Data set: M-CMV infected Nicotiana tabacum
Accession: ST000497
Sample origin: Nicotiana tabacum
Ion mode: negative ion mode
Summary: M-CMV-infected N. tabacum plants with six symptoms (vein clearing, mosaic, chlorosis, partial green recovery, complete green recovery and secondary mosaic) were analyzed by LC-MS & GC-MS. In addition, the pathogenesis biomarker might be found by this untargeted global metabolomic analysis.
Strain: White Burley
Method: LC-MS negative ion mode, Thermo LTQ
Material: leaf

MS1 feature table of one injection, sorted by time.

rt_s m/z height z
220 859.2 1.4e3 1
220 858.3 1.2e3 -
220 407.4 6.6e2 -
221 499.1 2.9e3 1
221 585.4 1.4e3 -
221 705.5 1.4e3 -
221 334.3 1.2e3 -
221 471.4 8.1e2 -
221 985.4 7.1e2 -
221 853.4 2.2e3 1
221 96.2 1.4e3 -
221 483.2 1.2e3 -
221 313.0 1.0e3 -
221 352.2 8.9e2 -
221 600.4 6.7e2 -
222 446.4 3.8e3 1
222 603.0 2.7e3 -
222 720.3 2.0e3 -
222 289.2 1.4e3 -
222 399.3 8.0e2 -
222 324.5 7.9e2 -
222 311.3 7.0e2 -
222 701.5 6.9e2 -
222 221.0 5.1e3 -
222 837.5 3.4e3 1
222 349.3 2.2e3 -
222 851.5 1.6e3 1
222 264.3 1.3e3 -
222 647.4 8.5e2 -
222 648.5 7.3e2 -
222 903.7 7.1e2 -
223 481.3 1.2e3 -
223 420.4 1.2e3 -
223 375.2 1.1e3 -
223 542.9 8.1e2 -
223 617.3 7.8e2 -
223 670.4 6.6e2 -
223 488.3 1.3e3 1
223 415.0 1.1e3 -
224 463.2 4.4e3 1
